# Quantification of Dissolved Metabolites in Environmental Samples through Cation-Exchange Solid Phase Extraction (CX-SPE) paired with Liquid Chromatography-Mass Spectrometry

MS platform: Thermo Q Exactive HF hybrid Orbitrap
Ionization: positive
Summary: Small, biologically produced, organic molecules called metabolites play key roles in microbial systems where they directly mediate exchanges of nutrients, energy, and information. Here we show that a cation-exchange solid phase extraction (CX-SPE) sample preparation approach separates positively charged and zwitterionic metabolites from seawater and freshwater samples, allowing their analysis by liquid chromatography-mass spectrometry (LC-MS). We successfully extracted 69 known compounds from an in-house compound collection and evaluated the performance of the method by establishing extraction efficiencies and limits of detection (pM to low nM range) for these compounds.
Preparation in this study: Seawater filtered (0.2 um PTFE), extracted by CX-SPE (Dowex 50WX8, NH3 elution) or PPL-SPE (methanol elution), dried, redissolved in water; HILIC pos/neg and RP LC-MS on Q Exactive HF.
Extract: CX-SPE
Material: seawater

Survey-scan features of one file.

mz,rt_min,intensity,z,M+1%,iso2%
380.174,2.29,1.4e5,-,-,-
225.208,2.32,1.8e5,-,-,-
95.061,2.33,2.9e6,1,6,-
104.071,2.33,5.8e5,1,5,-
172.116,2.33,2.0e5,-,-,-
87.092,2.35,2.2e5,-,-,-
445.165,2.38,8.7e5,1,19,8
127.073,2.38,1.2e5,-,-,-
62.983,2.43,1.3e5,-,-,-
72.082,2.47,3.4e5,-,-,-
75.056,2.49,3.1e5,-,-,-
172.076,2.57,1.2e6,1,13,-
420.121,2.57,1.2e5,-,-,-
89.072,2.58,4.7e5,-,-,-
178.123,2.58,1.5e5,-,-,-
128.954,2.66,1.9e5,-,-,-
212.033,2.66,1.1e5,-,-,-
146.060,2.71,1.8e5,-,-,-
354.099,2.72,2.8e5,-,-,-
85.077,2.76,5.7e5,-,-,-
103.087,2.76,1.7e5,-,-,-
123.056,2.79,1.6e5,-,-,-
147.055,2.82,1.8e5,-,-,-
144.982,2.87,1.0e6,1,4,44
429.016,2.87,5.1e5,1,6,45
411.990,2.87,5.0e5,1,7,42
162.009,2.87,2.6e5,-,-,-
105.045,2.87,1.3e5,-,-,-
370.963,2.87,1.2e5,-,-,-
296.046,2.88,6.2e5,1,5,-
258.087,2.88,3.5e5,-,-,-
456.027,2.88,2.1e5,-,-,-
353.936,2.88,1.9e5,-,-,-
185.945,2.88,1.2e5,-,-,-
164.007,2.88,1.1e5,-,-,-
97.040,2.91,1.0e6,1,5,-
96.045,2.93,7.6e5,1,6,6
124.040,2.99,4.2e5,-,-,-
93.045,2.99,1.2e5,-,-,-
130.087,3.10,4.0e5,-,-,-
120.056,3.10,2.5e5,-,-,-
72.082,3.13,2.1e5,-,-,-
93.045,3.19,1.3e5,-,-,-
121.040,3.21,8.8e5,-,-,-
139.050,3.21,5.8e5,1,7,-
100.076,3.21,2.3e5,-,-,-
124.040,3.23,1.0e6,1,8,-
105.045,3.23,1.3e5,-,-,-
75.056,3.24,2.6e5,-,-,-
382.130,3.48,1.8e5,-,-,-
309.041,3.51,2.3e6,-,-,-
125.082,3.51,4.9e5,-,-,-
274.274,3.52,1.9e5,-,-,-
367.094,3.56,1.2e7,1,6,-
272.970,3.56,2.2e5,-,-,-
153.074,3.57,1.5e6,-,-,-
171.085,3.59,2.5e6,1,8,-
170.100,3.60,1.3e5,-,-,-
154.077,3.62,1.4e5,-,-,-
172.091,3.73,1.4e5,-,-,-
112.051,3.76,1.4e5,-,-,-
75.056,3.88,4.7e5,-,-,-
424.104,3.88,1.2e5,-,-,-
150.113,3.90,5.8e5,1,7,-
117.074,3.90,4.4e5,1,8,-
111.092,3.90,3.7e5,-,-,-
98.061,3.92,3.9e5,1,7,-
116.071,3.95,7.5e6,-,-,-
70.066,3.95,1.7e5,-,-,-
118.123,4.12,1.5e5,-,-,-
110.061,4.15,3.6e5,1,7,-
105.045,4.17,1.3e5,-,-,-
93.022,4.43,1.9e5,-,-,-
383.153,4.69,3.4e5,1,15,-
112.062,4.69,2.1e5,-,-,-
105.045,4.75,1.3e5,-,-,-
127.050,4.83,2.8e5,-,-,-
274.093,4.92,3.3e5,-,-,-
140.071,4.92,1.1e5,-,-,-
268.104,4.95,2.9e5,-,-,-
273.089,4.97,2.8e6,-,-,-
250.988,4.97,2.4e6,-,-,-
276.196,4.97,2.4e5,-,-,-
265.004,4.97,2.2e5,-,-,-
484.178,4.97,1.9e5,-,-,-
268.015,4.97,1.5e5,-,-,-
105.045,4.97,1.2e5,-,-,-
141.047,4.98,2.7e5,-,-,-
107.967,5.00,3.7e5,-,-,-
117.114,5.01,6.3e5,-,-,-
383.218,5.01,3.5e5,-,-,-
319.055,5.01,3.3e5,1,8,-
530.143,5.01,1.6e5,-,-,-
228.123,5.01,1.1e5,-,-,-
136.062,5.03,8.1e5,-,-,-
180.109,5.03,4.2e5,-,-,-
404.033,5.03,1.2e5,-,-,-
404.078,5.08,1.2e5,-,-,-
96.045,5.09,1.8e7,1,6,-
127.051,5.15,3.1e5,-,-,-
135.097,5.15,1.2e5,-,-,-
128.131,5.25,1.3e5,-,-,-
174.137,5.26,1.8e5,-,-,-
105.045,5.36,1.3e5,-,-,-
129.066,5.37,1.3e5,-,-,-
75.056,5.42,2.9e5,-,-,-
114.067,5.50,1.7e5,-,-,-
136.994,5.56,1.9e5,-,-,-
420.121,5.62,1.2e5,-,-,-
143.084,5.64,2.5e5,-,-,-
105.045,5.67,1.3e5,-,-,-
62.983,5.72,1.2e5,-,-,-
340.084,5.76,2.6e5,-,-,-
105.045,5.83,1.2e5,-,-,-
125.082,5.89,4.2e5,-,-,-
143.083,5.92,1.9e6,-,-,-
98.088,5.97,1.2e5,-,-,-
405.200,5.98,1.3e5,-,-,-
62.982,5.98,1.1e5,-,-,-
400.245,6.01,2.0e5,-,-,-
105.045,6.01,1.2e5,-,-,-
140.068,6.03,3.8e5,-,-,-
163.056,6.03,1.3e5,-,-,-
98.091,6.05,5.8e5,-,-,-
444.380,6.05,1.8e5,-,-,-
141.074,6.06,9.7e7,-,-,-
142.080,6.06,2.8e7,1,8,1
199.127,6.06,9.1e6,-,-,-
200.134,6.06,2.7e6,1,10,-
143.078,6.06,4.9e5,1,9,-
104.071,6.06,4.4e5,-,-,-
138.055,6.06,3.1e5,1,10,-
97.085,6.08,1.9e6,-,-,-
445.165,6.08,6.6e5,1,18,-
119.061,6.08,1.2e5,-,-,-
441.271,6.17,1.8e5,-,-,-
91.030,6.22,3.1e5,-,-,-
75.056,6.34,2.6e5,-,-,-
61.040,6.38,9.9e5,-,-,-
139.050,6.45,2.8e5,1,8,-
105.045,6.61,1.2e5,-,-,-
75.056,6.66,2.7e5,-,-,-
245.981,6.67,2.6e5,1,9,-
318.123,6.69,1.9e5,1,15,-
188.092,6.69,1.8e5,-,-,-
457.069,6.69,1.6e5,1,18,-
287.008,6.71,1.6e5,-,-,-
81.045,6.74,2.1e5,-,-,-
105.045,6.74,1.2e5,-,-,-
112.087,6.78,1.6e6,-,-,-
101.071,6.78,6.5e5,-,-,-
87.092,6.78,6.2e5,-,-,-
98.072,6.78,5.6e5,-,-,-
73.077,6.78,5.4e5,-,-,-
97.077,6.78,3.8e5,-,-,-
130.159,6.78,2.5e5,-,-,-
126.103,6.78,1.9e5,-,-,-
85.077,6.78,1.6e5,-,-,-
80.050,6.78,1.3e5,-,-,-
140.082,6.78,1.2e5,-,-,-
129.102,6.78,1.2e5,-,-,-
137.046,6.80,1.1e6,1,6,-
105.045,6.83,1.2e5,-,-,-
225.208,6.85,1.8e5,-,-,-
132.102,6.88,2.7e5,1,9,-
128.954,6.92,1.8e5,-,-,-
130.159,6.94,2.4e5,-,-,-
105.045,6.97,1.1e5,-,-,-
75.056,7.02,2.9e5,-,-,-
128.954,7.18,1.9e5,-,-,-
105.045,7.22,1.1e5,-,-,-
76.076,7.24,5.3e5,1,4,-
127.073,7.26,1.1e6,1,3,-
91.030,7.29,2.6e5,-,-,-
133.099,7.32,4.3e5,1,7,-
125.082,7.32,3.2e5,1,9,-
87.094,7.34,1.9e5,-,-,-
112.051,7.35,2.8e5,-,-,-
117.049,7.38,3.7e6,1,2,2
175.102,7.38,2.5e5,-,-,-
139.030,7.38,1.8e5,-,-,-
106.087,7.45,1.8e5,-,-,-
152.071,7.49,2.1e5,-,-,-
187.127,7.51,1.4e5,-,-,-
62.983,7.52,1.7e5,-,-,-
127.051,7.54,1.6e5,-,-,-
165.988,7.57,1.3e5,-,-,-
180.008,7.59,1.4e6,-,-,-
93.022,7.60,2.0e5,-,-,-
119.992,7.60,1.9e5,-,-,-
100.937,7.60,1.1e5,-,-,-
181.012,7.62,8.1e7,1,3,-
91.030,7.62,2.8e5,-,-,-
239.065,7.63,1.1e6,-,-,-
81.045,7.63,2.1e5,-,-,-
125.082,7.65,2.9e5,-,-,-
212.095,7.66,3.7e7,1,7,-
186.124,7.66,1.3e6,-,-,-
213.123,7.66,4.6e5,1,12,-
461.139,7.66,1.1e5,-,-,-
